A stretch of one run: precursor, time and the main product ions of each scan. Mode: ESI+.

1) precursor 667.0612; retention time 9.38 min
665.514   0.485
665.132   0.051
665.011   0.844
664.511   1.000
664.001   0.050
663.551   0.044
663.470   0.045
659.983   0.042
658.475   0.083
656.499   0.122
655.995   0.193
353.076   0.064
298.742   0.063
233.174   0.058
231.192   0.057
175.133   0.043
173.154   0.244
115.112   0.155

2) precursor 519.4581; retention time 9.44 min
517.310   0.385
510.442   0.365
508.799   0.500
503.097   0.365
482.435   0.423
477.430   0.500
474.389   0.404
435.275   0.461
424.299   0.481
406.735   0.365
377.201   0.423
365.140   0.654
337.112   1.000
333.206   0.481
301.724   0.365
294.307   0.442
269.014   0.385
264.161   0.385
263.158   0.961
219.142   0.385
191.182   0.385
183.099   0.365
178.092   0.519
177.088   0.596
134.998   0.385
117.056   0.385
105.032   0.346
101.061   0.538

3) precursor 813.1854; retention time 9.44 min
811.604   0.097
811.114   0.298
810.616   0.465
810.117   1.000
809.615   0.460
804.107   0.052
387.265   0.041
370.267   0.046
365.132   0.054
289.240   0.049
283.268   0.049
233.175   0.064
231.195   0.089
175.129   0.044
173.152   0.154
117.090   0.075
115.111   0.075

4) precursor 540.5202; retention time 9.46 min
538.427   0.082
522.483   0.092
496.505   0.076
493.405   0.177
337.119   0.073
299.731   0.076
233.124   0.068
230.161   0.065
225.119   0.062
212.135   0.255
211.132   1.000
195.138   0.337
194.126   0.130
193.122   0.139
177.125   0.090
175.111   0.095
157.100   0.082
149.098   0.073
135.121   0.065
134.104   0.076
133.099   0.125
129.073   0.068
121.100   0.071
115.113   0.060
114.059   0.065
107.086   0.060
101.064   0.060
99.045   0.114

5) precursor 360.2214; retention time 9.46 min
164.078   0.110
163.075   1.000
105.033   0.302

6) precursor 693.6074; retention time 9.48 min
692.036   0.263
691.581   0.220
691.515   0.585
691.032   0.559
690.543   0.314
687.503   0.356
686.382   0.263
685.517   0.297
685.015   0.670
545.417   0.212
505.341   0.229
385.812   0.246
382.121   0.271
381.110   0.568
309.277   0.364
283.264   0.314
271.217   0.212
269.714   0.254
255.230   0.364
231.192   0.348
209.118   0.339
177.117   0.237
175.131   0.534
173.153   1.000
118.095   0.339
117.090   0.534
115.113   0.364
101.097   0.212

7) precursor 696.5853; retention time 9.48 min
695.036   0.163
694.867   0.109
694.533   0.447
694.032   0.891
693.531   1.000
687.497   0.095
685.513   0.119
685.018   0.194
382.119   0.100
381.105   0.092
365.137   0.197
353.077   0.078
351.205   0.068
339.115   0.066
337.106   0.121
330.237   0.070
327.762   0.083
321.245   0.066
309.275   0.092
298.742   0.075
283.260   0.073
270.225   0.112
243.147   0.070
233.175   0.087
231.194   0.100
185.139   0.068
175.129   0.136
173.153   0.219

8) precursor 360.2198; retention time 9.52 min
164.078   0.113
163.075   1.000
105.033   0.267

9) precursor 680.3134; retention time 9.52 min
366.139   0.206
365.135   1.000
338.107   0.119
337.104   0.471

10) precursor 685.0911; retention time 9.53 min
683.508   0.931
683.389   0.294
683.176   0.696
683.020   0.392
682.845   0.470
682.555   0.441
682.196   0.559
656.006   0.274
373.190   0.274
367.143   1.000
366.142   0.490
359.265   0.294
339.105   0.392
338.104   0.314
337.103   0.402
330.234   0.382
327.757   0.510
309.280   0.363
298.742   0.451
270.225   0.265
269.721   0.578
243.177   0.412
234.212   0.294
234.178   0.343
233.174   0.637
231.194   0.794
175.135   0.363
173.153   0.990

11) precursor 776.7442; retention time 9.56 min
774.878   0.167
774.499   0.108
773.068   0.146
723.506   0.092
699.484   0.092
699.104   0.096
696.489   0.092
694.528   0.112
685.519   0.125
679.455   0.125
534.816   0.129
464.889   0.096
430.897   0.104
384.922   0.117
380.259   0.096
377.291   0.092
337.108   0.146
311.236   0.092
284.266   0.238
283.262   1.000
281.262   0.096
259.182   0.092
255.226   0.242
241.194   0.096
233.230   0.100
203.177   0.092
169.193   0.092
109.066   0.092

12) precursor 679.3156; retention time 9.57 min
366.137   0.182
365.135   1.000
338.106   0.081
337.104   0.400

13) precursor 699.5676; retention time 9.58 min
698.016   0.053
697.510   0.207
697.012   0.506
696.841   0.043
696.509   1.000
696.177   0.041
696.008   0.738
343.156   0.048
309.277   0.084
173.153   0.058

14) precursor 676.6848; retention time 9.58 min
674.503   0.054
673.532   0.042
366.139   0.244
365.135   1.000
338.107   0.114
337.103   0.570
307.259   0.048
283.264   0.106
269.246   0.054

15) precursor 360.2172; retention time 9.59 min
164.078   0.126
163.076   1.000
106.037   0.042
105.033   0.252

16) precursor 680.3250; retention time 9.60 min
367.141   0.076
366.139   0.187
365.136   1.000
338.107   0.112
337.105   0.523

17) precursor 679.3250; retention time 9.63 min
367.140   0.050
366.137   0.245
365.135   1.000
338.107   0.176
337.104   0.618
283.261   0.051

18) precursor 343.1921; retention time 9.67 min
249.189   0.057
223.132   0.043
209.123   0.060
192.943   0.062
181.952   0.080
175.950   0.062
171.190   0.057
164.079   0.213
163.075   1.000
162.838   0.071
145.100   0.057
106.037   0.068
105.034   0.384

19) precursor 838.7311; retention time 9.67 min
837.196   0.623
836.980   0.475
836.933   0.426
836.370   0.443
836.140   0.459
834.716   0.393
745.609   0.410
662.612   0.426
509.889   0.475
473.325   0.393
417.178   0.393
371.241   0.475
356.778   0.491
347.318   0.393
337.107   0.443
311.303   0.393
310.287   0.459
295.211   0.377
284.271   0.393
271.226   0.426
233.171   0.524
231.215   0.393
227.199   1.000
224.168   0.475
175.137   0.574
173.152   0.967
115.110   0.410
113.132   0.377

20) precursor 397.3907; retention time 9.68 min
395.382   0.667
379.328   1.000
378.329   0.879
337.118   0.485
337.072   0.576
327.033   0.637
313.179   0.818
301.289   0.545
285.210   0.727
229.188   0.576
227.176   0.697
197.135   0.697
195.125   0.545
179.184   0.576
177.088   0.667
175.947   0.667
169.030   0.849
159.087   0.667
158.964   0.576
131.084   0.606
119.089   0.788
115.057   0.758
113.106   0.697
109.103   0.606
107.088   0.788
91.054   0.697

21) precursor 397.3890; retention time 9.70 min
395.411   0.342
395.367   0.329
395.158   0.233
359.261   0.274
337.110   0.315
332.264   0.274
312.082   0.274
287.272   0.315
261.271   0.383
243.944   0.260
227.167   0.288
195.117   1.000
177.120   0.288
177.088   0.315
162.133   0.274
161.137   0.370
158.962   0.260
158.106   0.288
149.132   0.288
147.080   0.342
141.117   0.425
133.083   0.342
110.105   0.274
109.108   0.342
107.086   0.260
95.087   0.301

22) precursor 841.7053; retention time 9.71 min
840.131   0.232
839.914   0.074
839.644   0.464
839.135   1.000
838.969   0.099
838.635   0.604
830.618   0.102
788.936   0.087
739.271   0.074
680.622   0.118
659.489   0.071
641.926   0.093
617.426   0.081
497.365   0.071
427.304   0.074
387.274   0.071
371.253   0.105
366.145   0.071
233.174   0.130
231.200   0.158
174.151   0.071
173.154   0.285
141.116   0.081
139.149   0.077
118.096   0.124
117.091   0.158
116.118   0.090
115.110   0.130

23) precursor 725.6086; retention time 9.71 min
724.056   0.266
723.560   0.760
723.205   0.225
723.051   1.000
722.552   0.855
722.349   0.090
721.869   0.113
721.627   0.092
721.172   0.081
714.535   0.156
641.447   0.081
601.914   0.075
587.952   0.081
576.878   0.150
381.108   0.173
337.106   0.090
317.224   0.081
295.153   0.090
291.218   0.092
289.232   0.107
284.264   0.087
255.159   0.075
233.178   0.078
231.194   0.092
214.156   0.081
173.153   0.225
115.110   0.130
101.099   0.078

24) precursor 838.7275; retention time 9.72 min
836.959   0.264
836.664   0.236
836.608   0.273
836.545   0.291
835.948   0.255
835.717   0.227
832.579   0.355
722.523   0.227
522.846   0.255
487.331   0.318
369.355   0.264
303.231   0.218
289.240   0.255
270.722   0.227
255.153   0.218
233.175   1.000
231.195   0.218
228.199   0.327
227.195   0.382
184.890   0.246
175.137   0.309
174.153   0.509
173.153   1.000
157.100   0.246
136.031   0.218
117.089   0.600
116.113   0.409
115.111   0.491

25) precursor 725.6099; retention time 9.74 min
724.054   0.205
723.847   0.043
723.557   0.371
723.054   1.000
722.551   0.829
721.871   0.047
714.535   0.065
714.037   0.114
381.109   0.063
173.152   0.086
117.091   0.048
115.112   0.050

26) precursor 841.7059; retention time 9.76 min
840.140   0.241
839.892   0.049
839.641   0.564
839.304   0.053
839.140   0.814
838.636   1.000
838.563   0.053
838.491   0.061
838.131   0.049
837.555   0.061
779.305   0.049
647.408   0.051
446.281   0.049
429.287   0.082
413.831   0.049
365.132   0.082
343.276   0.049
289.225   0.049
271.200   0.053
243.140   0.055
231.197   0.091
227.198   0.085
185.136   0.047
174.154   0.049
173.154   0.235
127.152   0.053
117.091   0.085
115.111   0.165

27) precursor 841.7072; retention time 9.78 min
840.141   0.282
839.910   0.061
839.788   0.044
839.639   0.593
839.258   0.043
839.135   0.885
838.635   1.000
838.084   0.043
837.819   0.043
832.610   0.046
831.128   0.076
830.114   0.063
601.413   0.056
368.213   0.041
289.237   0.074
251.183   0.041
233.179   0.081
232.194   0.068
231.196   0.053
227.199   0.056
226.951   0.058
173.153   0.232
118.093   0.063
117.091   0.099
115.109   0.150

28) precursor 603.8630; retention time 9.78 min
601.461   0.424
600.438   0.976
600.104   0.624
599.771   0.776
598.790   0.360
598.121   0.608
592.778   0.352
584.531   0.304
366.138   0.336
365.138   1.000
330.240   0.432
327.756   0.320
308.255   0.320
301.220   0.432
298.740   0.304
284.267   0.376
283.263   0.744
281.249   0.304
261.112   0.408
256.237   0.560
255.233   0.752
241.204   0.296
233.174   0.392
231.197   0.400
214.157   0.400
175.134   0.312
173.152   0.680
115.111   0.352

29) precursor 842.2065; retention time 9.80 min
842.218   0.087
840.641   0.161
840.139   0.264
839.743   0.080
839.637   0.526
839.140   1.000
838.637   0.352
773.139   0.055
729.567   0.055
557.442   0.055
463.377   0.055
429.285   0.069
422.343   0.055
421.302   0.055
371.243   0.156
289.245   0.055
271.226   0.055
269.722   0.053
231.195   0.172
227.203   0.067
226.946   0.080
185.130   0.097
175.132   0.115
173.153   0.508
160.147   0.062
157.124   0.062
117.091   0.097
115.111   0.211

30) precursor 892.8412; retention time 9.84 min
888.666   0.164
867.496   0.291
844.011   0.145
432.314   0.152
423.824   0.152
359.299   0.158
356.786   0.145
312.299   0.236
311.294   1.000
311.218   0.152
309.273   0.315
298.744   0.176
289.244   0.218
283.260   0.455
278.723   0.158
270.850   0.188
269.724   0.152
249.203   0.152
242.917   0.212
236.160   0.170
233.178   0.152
232.202   0.145
231.191   0.200
175.133   0.194
174.145   0.145
173.155   0.333
149.061   0.164
117.090   0.152

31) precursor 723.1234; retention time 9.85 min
721.539   0.257
721.321   0.148
720.883   0.161
720.630   0.335
720.538   0.157
719.894   0.239
718.195   0.170
715.040   0.226
714.544   0.291
714.033   0.204
429.278   0.170
389.253   0.157
381.109   0.526
379.907   0.174
337.099   0.161
284.263   0.239
283.263   0.652
233.173   0.243
231.200   0.213
175.133   0.196
174.157   0.209
173.153   1.000
157.119   0.187
117.091   0.309
115.111   0.439

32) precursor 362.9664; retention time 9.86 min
329.779   0.047
321.880   0.050
318.713   0.057
293.895   0.045
243.102   0.158
242.849   0.052
232.936   0.047
227.947   0.064
226.946   0.057
222.772   0.059
222.125   0.052
203.055   0.045
195.945   0.047
165.080   0.047
164.078   0.274
163.075   1.000
158.966   0.057
107.970   0.061
106.035   0.045
105.033   0.219

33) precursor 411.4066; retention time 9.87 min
409.265   0.714
409.121   0.678
345.904   1.000
343.225   0.678
295.253   0.857
275.279   0.536
255.210   0.714
208.885   0.678
207.213   0.714
197.138   0.678
179.182   0.714
175.952   0.678
171.112   1.000
107.964   0.714

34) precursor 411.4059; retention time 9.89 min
395.354   0.442
393.409   0.442
385.820   0.535
364.325   0.465
323.844   0.512
315.187   0.465
279.195   0.512
275.275   1.000
273.240   0.465
245.231   0.442
209.132   0.535
195.119   0.535
158.962   0.465
133.085   0.488
119.082   0.465
107.088   0.465
97.097   0.512

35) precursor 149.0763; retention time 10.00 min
137.060   0.118
132.003   0.241
130.968   0.112
130.006   0.129
128.953   0.147
126.971   0.118
123.950   0.112
112.952   0.129
110.009   0.124
108.047   0.141
105.033   1.000

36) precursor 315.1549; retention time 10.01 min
295.153   0.050
291.028   0.063
276.018   0.058
273.882   0.053
259.042   0.063
238.921   0.060
230.901   0.055
228.977   0.050
209.060   0.055
158.010   0.055
150.061   0.145
149.059   1.000
133.929   0.063
106.034   0.063
105.033   0.564

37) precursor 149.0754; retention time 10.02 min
149.076   1.000
146.975   0.076
139.021   0.041
136.041   0.045
132.024   0.070
131.024   0.049
130.018   0.051
113.976   0.039
112.967   0.039
107.943   0.039
106.045   0.043
105.963   0.041
105.045   0.448
104.999   0.058
89.950   0.039

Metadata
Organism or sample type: Homo sapiens
Instrument: maXis
This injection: material: skin swab
Data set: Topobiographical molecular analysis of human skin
